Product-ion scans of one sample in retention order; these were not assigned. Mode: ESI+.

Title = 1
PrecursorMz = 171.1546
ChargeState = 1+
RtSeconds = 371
55.0562|26.93,69.0721|2.81,72.0466|100.00,75.0931|2.55,79.1135|2.98
83.0881|27.78,85.9572|2.80,89.0736|83.20,100.1149|5.08,123.0024|3.18
148.9820|3.86,158.1176|3.96,171.1544|81.30

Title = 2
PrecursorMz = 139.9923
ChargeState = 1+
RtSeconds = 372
55.0307|5.21,57.9368|34.11,58.0671|23.13,83.0627|7.17,98.9647|6.67
116.9756|100.00

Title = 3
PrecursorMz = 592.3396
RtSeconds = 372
124.0794|25.37,136.0802|24.98,138.0958|8.54,162.0955|3.97,164.0754|22.27
164.1410|3.85,180.1073|100.00,211.1294|5.73,212.1334|3.86,225.1452|5.78
285.1675|5.83,301.1617|4.47,303.1796|28.71,343.1751|72.61,344.1790|47.88
467.2526|6.60,468.2617|8.61,592.3380|34.23

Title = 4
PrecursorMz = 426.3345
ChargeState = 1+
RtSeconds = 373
81.0724|9.72,93.0728|5.87,95.0884|8.47,105.0731|10.71,107.0888|10.87
119.0892|10.70,131.0896|5.76,133.1053|10.08,145.1056|12.78,147.1213|11.07
159.1216|10.11,185.1382|6.06,199.1541|8.75,213.1704|9.66,245.1614|5.90
337.2619|7.34,355.2736|100.00,373.2845|63.67

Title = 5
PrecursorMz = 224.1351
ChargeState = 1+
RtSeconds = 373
58.0671|14.27,60.0828|8.15,77.0408|3.48,79.0566|23.91,91.0569|23.66
93.0727|76.07,95.0520|3.41,103.0571|3.50,105.0480|3.47,113.9671|8.31
119.0531|9.34,121.0685|25.98,141.9628|5.84,155.9793|3.93,159.9739|4.87
165.0596|39.09,200.9782|3.93,224.1348|100.00

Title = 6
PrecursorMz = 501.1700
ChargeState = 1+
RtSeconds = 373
79.0566|4.84,81.0359|4.08,107.0524|100.00,109.0316|11.27,123.0478|5.78
139.0433|4.09,151.0438|12.40,165.0231|13.05,177.0237|20.46,183.0343|3.86
191.0397|5.04,195.0347|21.61,255.0720|5.37,271.0676|6.92,301.0796|6.38
313.0796|15.03,395.1245|21.20,407.1249|29.44

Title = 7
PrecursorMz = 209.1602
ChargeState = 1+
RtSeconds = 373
55.0560|1.38,57.0718|21.06,68.9991|3.49,69.0720|3.57,83.0877|2.07
89.9251|1.75,97.1045|1.73,111.0473|1.95,125.0636|1.59,125.1000|4.77
126.1561|1.47,135.0835|1.50,153.0956|14.48,185.9474|1.53,209.1598|100.00

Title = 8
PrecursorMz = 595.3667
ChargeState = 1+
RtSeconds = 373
55.0561|1.18,83.0880|1.81,96.0835|1.51,120.0844|3.80,121.0923|2.31
124.0795|10.84,126.0951|1.64,136.1161|1.60,138.0955|5.57,162.0960|1.70
166.0915|1.51,180.1073|100.00,181.1108|2.28,303.1793|27.86,304.1832|1.31
305.1948|4.88,345.1905|1.55,470.2779|2.18

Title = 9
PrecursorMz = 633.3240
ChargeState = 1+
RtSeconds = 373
50.9874|4.16,96.8919|4.52,109.8792|4.47,132.9632|5.14,195.8109|5.32
275.9124|5.68,329.1356|30.10,331.1528|13.26,341.1364|30.42,343.1522|14.03
536.2597|7.51,546.1622|6.56,633.3228|100.00

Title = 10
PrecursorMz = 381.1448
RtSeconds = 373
79.0565|3.28,95.0518|1.68,107.0524|100.00,139.0432|16.70,153.0586|1.22
163.0438|17.65,165.0231|2.20,165.0603|1.07,169.0546|2.79,181.0550|29.49
193.0560|2.94,233.0876|1.47,269.0914|2.09,275.0994|11.43,275.1360|3.66
287.1005|40.53,287.1357|4.60,334.3002|1.13

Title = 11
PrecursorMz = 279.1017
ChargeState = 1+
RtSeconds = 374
57.0720|2.75,67.0563|3.21,95.0523|2.66,95.0886|2.96,121.0326|2.30
130.8433|2.36,149.0280|44.63,173.0571|6.88,193.1072|2.38,201.0526|26.49
214.8029|2.28,219.0637|40.23,219.1520|2.25,245.1138|2.25,274.9847|2.27
279.1018|100.00

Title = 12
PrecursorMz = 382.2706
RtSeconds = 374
107.0524|100.00,108.0561|41.28,137.1000|7.65,139.0428|11.87,149.1004|7.68
163.0436|10.49,164.0474|7.94,165.0962|46.51,181.0547|25.12,182.0585|21.19
203.1135|9.58,232.2720|6.46,276.1032|12.76,283.1771|11.94,287.0996|9.16
288.1044|30.03,301.1884|45.31,319.1997|69.14

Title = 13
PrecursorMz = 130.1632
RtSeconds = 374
57.0719|11.27,72.0139|1.46,74.0259|7.14,74.0987|12.94,78.0011|4.55
84.0835|2.96,86.0987|1.81,87.0068|19.35,88.1147|58.30,96.0123|1.77
113.9672|4.41,130.1631|100.00

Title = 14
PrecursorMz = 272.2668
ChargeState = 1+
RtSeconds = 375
55.0562|11.72,56.0514|12.88,57.0719|6.26,67.0565|11.38,69.0721|15.44
71.0879|2.69,79.0567|5.40,81.0724|7.14,82.0675|5.29,83.0880|7.42
93.0727|6.96,95.0884|7.27,97.1044|3.90,183.1798|2.86,224.2444|12.30
236.2440|8.53,254.2554|100.00,255.1301|3.41

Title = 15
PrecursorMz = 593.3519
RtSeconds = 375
96.0836|2.42,120.0843|3.56,121.0922|2.60,124.0795|20.96,134.1005|1.24
136.0798|4.08,136.1162|1.80,138.0956|5.67,162.0962|1.59,164.0755|4.17
166.0916|1.27,180.1073|100.00,285.1688|2.61,303.1793|50.68,343.1750|5.40
344.1823|6.95,468.2642|6.20,593.3525|3.20

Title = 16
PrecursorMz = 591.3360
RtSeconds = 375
88.0808|1.99,136.0800|17.87,164.0755|19.43,180.1073|5.76,211.1298|6.39
225.1452|6.83,269.1378|2.31,342.2059|2.21,343.1752|100.00,466.2479|7.81
467.2555|5.07,471.6745|2.17,591.3345|50.63

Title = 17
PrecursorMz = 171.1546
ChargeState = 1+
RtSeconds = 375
55.0562|22.99,55.9305|2.84,72.0466|100.00,83.0880|28.10,89.0737|96.44
100.1152|4.71,148.9829|3.72,171.1543|97.85

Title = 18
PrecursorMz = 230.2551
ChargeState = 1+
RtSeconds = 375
57.0718|21.14,58.0671|82.03,62.0621|10.08,71.0877|4.64,109.0684|2.05
120.9688|3.35,121.1050|1.69,121.9768|2.95,141.0955|3.11,165.9675|2.55
212.2440|6.40,213.1549|3.48,230.2548|100.00

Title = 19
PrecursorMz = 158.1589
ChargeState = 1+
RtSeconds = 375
55.9363|3.47,56.0514|4.61,57.0718|24.93,69.0721|4.48,86.0990|6.63
97.8624|2.66,102.0587|2.70,102.0945|61.47,112.1155|12.29,128.9549|5.11
153.1997|2.88,158.1589|100.00

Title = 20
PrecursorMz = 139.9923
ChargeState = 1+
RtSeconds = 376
55.0310|4.99,57.9367|30.59,58.0670|23.27,58.0695|4.79,66.9657|5.67
70.0674|7.42,83.0629|7.53,116.9755|100.00

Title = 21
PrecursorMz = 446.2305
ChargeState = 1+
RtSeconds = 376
69.0357|35.16,71.0510|5.82,81.0723|5.36,83.0515|9.03,85.0312|8.17
93.0731|5.81,99.0471|4.98,105.0729|8.20,107.0887|15.66,111.0479|4.55
119.0891|100.00,129.0583|9.22,131.0624|5.20,133.0691|29.13,135.0845|13.72
147.0695|26.27,149.0638|9.57,295.1270|4.87

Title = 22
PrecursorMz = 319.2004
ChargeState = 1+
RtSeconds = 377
55.0561|7.07,81.0723|4.28,93.0728|6.79,107.0886|7.26,109.1046|5.76
121.1047|4.97,125.0999|6.55,137.1003|13.94,149.1006|12.52,165.0960|100.00
175.1167|4.95,177.0965|9.25,189.0968|10.52,203.1127|29.05,273.1573|4.48
283.1774|19.85,301.1888|35.45,319.2003|14.34

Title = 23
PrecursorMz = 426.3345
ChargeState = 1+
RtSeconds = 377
81.0724|7.86,93.0727|6.58,95.0882|8.41,105.0732|9.89,107.0888|11.24
119.0891|10.36,131.0897|5.64,133.1053|5.71,145.1056|10.80,147.1215|5.89
157.1055|5.84,159.1218|10.36,185.1381|5.07,199.1541|7.03,213.1698|7.55
337.2629|8.17,355.2733|100.00,373.2846|48.24

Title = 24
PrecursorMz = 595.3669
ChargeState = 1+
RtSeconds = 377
55.0562|1.22,83.0881|2.30,96.0837|1.64,120.0845|3.39,121.0923|2.54
124.0795|11.16,126.0950|1.52,136.1162|1.25,138.0956|5.81,162.0961|1.30
166.0911|1.46,180.1074|100.00,181.1107|2.14,303.1794|28.86,304.1816|1.34
305.1949|5.21,345.1908|1.83,470.2787|2.60

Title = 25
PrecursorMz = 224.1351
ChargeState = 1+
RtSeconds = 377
56.9442|2.67,58.0671|12.96,60.0828|7.58,79.0566|20.42,91.0570|16.66
93.0727|62.60,95.0519|3.41,97.9718|2.62,105.0479|2.39,113.9673|8.97
119.0526|8.11,121.0685|17.98,141.9628|4.19,155.9795|3.25,159.9738|4.75
165.0598|33.81,200.9787|3.18,224.1349|100.00

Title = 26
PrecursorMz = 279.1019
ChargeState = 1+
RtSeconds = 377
55.9697|1.59,67.0563|4.56,81.0722|6.07,95.0883|4.08,149.0278|45.41
156.0166|2.05,173.0569|5.51,200.1346|2.38,201.0526|29.13,204.0490|2.01
219.0636|36.60,279.1014|100.00

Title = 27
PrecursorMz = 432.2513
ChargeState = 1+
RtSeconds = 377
69.0356|6.33,79.0565|2.32,80.9264|2.05,83.0519|2.82,85.0309|3.20
93.0727|10.16,99.0472|2.55,105.0731|100.00,111.0474|2.87,119.0526|2.65
121.0686|20.89,145.9136|2.31,387.1908|6.21,388.9913|2.38,399.7606|2.34

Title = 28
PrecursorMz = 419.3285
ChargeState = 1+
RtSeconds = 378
56.0318|4.25,57.0719|54.93,61.9726|5.40,71.0877|100.00,85.1037|51.03
127.1519|8.78,149.0280|88.62,178.8412|5.63

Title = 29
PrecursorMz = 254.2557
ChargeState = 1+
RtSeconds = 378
55.0562|15.60,56.0515|15.78,67.0565|9.04,69.0718|12.15,74.9588|5.18
79.8832|5.09,81.0722|5.99,83.0880|6.46,95.0888|7.45,224.2437|12.27
236.2462|9.86,254.2554|100.00

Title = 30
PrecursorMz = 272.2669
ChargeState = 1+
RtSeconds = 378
55.0562|12.45,56.0515|13.96,57.0719|6.29,67.0564|8.06,69.0720|10.28
79.0566|3.31,81.0724|5.89,82.0675|5.42,83.0880|6.56,93.0728|4.37
95.0883|6.63,97.1043|1.93,107.0889|3.20,121.1050|3.30,183.1801|2.29
224.2437|11.02,236.2448|8.14,254.2555|100.00

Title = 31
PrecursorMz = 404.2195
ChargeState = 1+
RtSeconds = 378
57.0355|1.88,69.0357|11.53,79.0568|2.51,81.0361|2.03,83.0518|2.68
85.0310|5.19,91.0571|2.85,93.0727|20.21,97.0678|1.96,105.0731|100.00
111.0477|3.20,121.0686|33.54,129.0587|4.08,147.0695|7.29,267.1306|4.87
315.1503|1.86,375.3451|2.01,387.1917|4.79

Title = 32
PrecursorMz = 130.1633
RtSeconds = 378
57.0719|7.53,72.0830|1.15,74.0258|6.05,74.0986|8.44,78.0011|4.93
84.0835|3.56,85.0673|1.64,86.0992|2.86,87.0067|19.34,88.0148|1.46
88.1148|46.46,113.9672|3.71,130.1630|100.00

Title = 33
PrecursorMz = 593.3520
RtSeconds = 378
81.0726|5.08,99.9269|4.92,109.0410|4.32,124.0795|16.98,136.0800|7.91
164.0753|16.17,180.1076|100.00,211.1297|11.25,225.1456|9.92,270.1446|8.20
271.1514|4.78,285.1696|23.12,303.1789|44.97,314.9705|5.11,343.1748|27.61
344.1832|69.14,468.2666|8.50,593.3517|75.05

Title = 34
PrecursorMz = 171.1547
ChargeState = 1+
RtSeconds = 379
55.0562|22.95,57.9692|2.62,72.0466|89.75,83.0880|28.69,89.0737|86.67
100.1152|4.91,129.0174|3.37,171.1545|100.00

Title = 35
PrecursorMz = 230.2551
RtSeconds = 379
57.0718|38.55,58.0671|83.40,62.0621|11.03,71.0876|5.15,99.0832|2.32
109.0686|1.96,120.9689|2.11,121.9766|2.41,137.0995|2.36,137.9139|1.70
141.0953|6.37,155.0755|2.42,165.9676|1.93,195.1441|2.23,205.8110|1.77
212.2435|4.43,213.1544|10.70,230.2548|100.00

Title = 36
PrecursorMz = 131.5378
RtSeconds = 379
51.9184|1.05,69.0720|5.95,72.0829|1.68,79.0013|5.79,86.0991|100.00
88.0070|72.27,88.1149|1.60,97.0126|35.25,106.0185|2.06,115.9675|14.40
116.9757|4.16

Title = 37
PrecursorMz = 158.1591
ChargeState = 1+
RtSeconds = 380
55.9364|8.69,56.0514|11.31,57.0720|21.08,70.0713|3.34,86.0990|11.97
95.0885|4.49,102.0578|6.89,102.0946|51.27,112.1154|17.83,128.9545|6.63
158.1587|100.00

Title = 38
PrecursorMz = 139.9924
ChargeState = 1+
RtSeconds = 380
57.9368|25.73,58.0671|19.68,105.0777|4.58,116.9755|100.00

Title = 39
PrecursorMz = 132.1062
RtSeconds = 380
69.0721|6.24,72.0829|1.88,79.0014|3.80,86.0990|100.00,88.0069|52.44
89.0047|27.34,97.0125|21.64,98.0102|14.78,115.9675|9.55,116.9755|3.76
117.9631|4.28,118.9708|1.56,132.1057|2.90

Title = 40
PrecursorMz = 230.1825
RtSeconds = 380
57.0719|100.00,58.0672|89.42,62.0621|12.46,68.0075|3.20,69.0719|5.23
71.0877|5.92,99.0832|7.55,120.9681|4.09,127.0793|5.60,141.0955|15.88
195.1451|5.71,213.1554|32.95

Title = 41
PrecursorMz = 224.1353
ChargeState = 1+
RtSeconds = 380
58.0671|13.99,60.0829|8.44,77.0408|3.13,79.0566|19.95,91.0571|17.13
93.0728|62.55,95.0521|4.86,105.0480|2.86,113.9673|8.14,119.0529|8.44
121.0685|20.40,141.9630|4.37,150.0314|2.93,155.9795|4.81,159.9741|3.91
165.0598|31.86,200.9785|3.17,224.1349|100.00

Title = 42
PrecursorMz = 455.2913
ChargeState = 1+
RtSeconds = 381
55.0562|5.69,57.0354|12.62,69.0721|8.89,79.0121|5.67,81.0667|5.30
81.0722|7.59,83.0881|9.22,95.0885|8.37,97.1045|8.83,98.9872|89.70
138.1364|5.82,155.0151|100.00,173.0264|12.31,217.8273|5.15,229.0548|18.41
260.0577|5.87,278.1835|5.39,304.2085|6.34

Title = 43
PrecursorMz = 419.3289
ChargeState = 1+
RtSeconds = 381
57.0719|42.99,71.0878|100.00,78.1103|4.75,85.1038|43.36,105.0955|3.56
149.0280|70.90,166.9856|4.55,320.0103|4.66

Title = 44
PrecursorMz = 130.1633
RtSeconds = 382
57.0719|9.23,62.0234|1.34,74.0259|5.98,74.0986|8.77,78.0012|3.92
84.0833|4.19,85.0674|2.13,86.0091|2.08,86.0987|2.44,87.0067|21.52
88.1148|51.12,96.0124|2.50,112.9703|1.64,113.9671|5.76,130.1630|100.00

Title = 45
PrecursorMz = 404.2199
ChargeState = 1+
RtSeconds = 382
55.0200|1.45,55.0562|2.15,57.0354|1.88,69.0356|14.90,81.0359|2.19
83.0517|5.08,85.0310|2.74,91.0568|1.91,93.0728|19.95,105.0731|100.00
109.1052|1.56,111.0473|1.95,119.0528|2.57,121.0685|37.96,129.0584|4.59
147.0694|6.19,267.1305|4.56,387.1928|5.16

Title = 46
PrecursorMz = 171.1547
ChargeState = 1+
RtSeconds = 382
55.0562|22.80,72.0466|88.33,83.0881|27.37,89.0736|76.12,100.1154|4.21
107.0893|2.98,171.1544|100.00

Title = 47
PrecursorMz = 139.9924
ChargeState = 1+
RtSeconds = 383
57.9368|25.83,58.0671|15.82,83.0629|5.18,116.9755|100.00

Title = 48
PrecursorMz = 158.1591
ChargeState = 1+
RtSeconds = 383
55.9362|10.66,56.0514|12.73,57.0719|13.70,73.0557|4.40,86.0990|10.47
102.0944|37.45,112.1157|22.01,128.9547|8.11,137.0438|4.38,158.1589|100.00

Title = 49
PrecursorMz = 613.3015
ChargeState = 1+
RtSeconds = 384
81.0723|10.98,119.0893|10.41,126.0258|69.09,145.1055|10.73,157.1060|12.92
159.1220|13.67,199.1547|14.26,208.0705|13.01,209.1386|25.88,211.1547|11.22
213.1701|10.96,227.1499|18.36,319.2511|22.61,337.2624|33.72,462.2812|100.00
480.2923|60.45,498.3040|46.75,516.3160|17.65

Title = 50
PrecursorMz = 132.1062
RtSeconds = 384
69.0720|6.02,72.0832|1.59,79.0012|2.41,79.9991|2.05,85.9425|1.24
86.0990|100.00,87.0466|1.78,88.0069|53.91,89.0047|25.46,97.0126|20.76
98.0103|13.35,115.9677|10.40,116.9755|3.93,117.9633|4.43,132.1061|2.83

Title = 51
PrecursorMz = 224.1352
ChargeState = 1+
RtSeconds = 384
56.9443|2.80,58.0671|14.04,60.0828|9.15,79.0565|16.55,91.0570|19.38
93.0727|63.62,95.0520|4.51,105.0479|2.87,113.9673|12.40,119.0526|7.75
121.0685|19.62,141.9631|7.71,155.9795|3.44,159.9737|7.30,165.0598|35.50
177.9617|2.82,200.9779|5.23,224.1349|100.00

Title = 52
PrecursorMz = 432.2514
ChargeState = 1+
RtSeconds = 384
63.9828|2.67,69.0355|6.29,69.0719|3.07,83.0514|4.23,93.0728|10.61
105.0731|100.00,121.0686|25.22,123.0841|3.86,129.0588|6.53,387.1917|7.90

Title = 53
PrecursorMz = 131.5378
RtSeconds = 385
69.0720|6.42,79.0013|3.77,86.0990|100.00,88.0069|59.67,88.1146|1.55
89.1181|2.62,97.0125|27.27,100.0165|1.04,115.9674|9.51,116.9754|3.04
119.8966|1.19,129.0319|1.19

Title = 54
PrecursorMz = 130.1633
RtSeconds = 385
57.0719|7.63,65.8982|1.44,72.0829|1.65,74.0258|6.27,74.0987|9.60
78.0012|5.82,84.0834|3.08,85.0673|1.67,86.0989|2.11,87.0067|17.38
88.1147|50.54,96.0124|1.93,113.9675|3.64,130.1631|100.00

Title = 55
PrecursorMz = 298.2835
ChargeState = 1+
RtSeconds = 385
55.0562|17.33,56.0514|15.62,63.0680|3.04,67.0563|14.98,69.0720|11.25
79.0566|6.89,81.0723|12.93,83.0880|4.75,93.0729|6.52,95.0885|13.13
99.8857|3.16,109.1047|7.41,119.0421|3.80,220.7549|4.74,250.2611|5.77
262.2615|4.63,280.2717|100.00

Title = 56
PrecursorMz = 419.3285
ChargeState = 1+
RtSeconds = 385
57.0719|48.02,71.0877|100.00,81.9457|4.66,85.1038|51.46,96.1078|4.45
127.1520|10.52,149.0279|99.76

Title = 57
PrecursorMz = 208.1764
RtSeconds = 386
55.0563|2.21,57.0717|5.00,63.0648|1.51,78.0278|1.53,84.8654|1.54
84.9621|6.74,96.0474|2.07,109.0556|6.35,110.0639|11.04,122.0641|3.49
128.8781|1.73,137.0989|1.88,149.0652|2.06,208.1760|100.00

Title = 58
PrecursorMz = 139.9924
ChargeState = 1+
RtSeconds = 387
57.9368|28.93,57.9392|3.92,58.0671|19.13,69.0719|5.72,115.0821|4.66
116.9756|100.00

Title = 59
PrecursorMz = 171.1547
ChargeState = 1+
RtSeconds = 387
55.0563|23.16,64.0013|2.19,72.0466|100.00,83.0881|23.30,89.0737|75.10
97.1347|3.28,100.1148|4.47,148.9807|4.02,171.1544|93.07

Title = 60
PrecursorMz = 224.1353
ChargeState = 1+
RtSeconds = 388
56.9441|5.04,58.0671|15.83,60.0828|9.56,79.0566|25.05,91.0569|18.86
93.0727|70.41,95.0521|7.51,97.9717|3.90,113.9672|13.57,119.0527|6.46
121.0685|22.28,131.9784|4.29,141.9630|8.37,155.9795|4.17,159.9740|10.42
165.0598|34.55,200.9781|4.20,224.1349|100.00

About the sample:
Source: Mus musculus
Acquired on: Q Exactive
Title: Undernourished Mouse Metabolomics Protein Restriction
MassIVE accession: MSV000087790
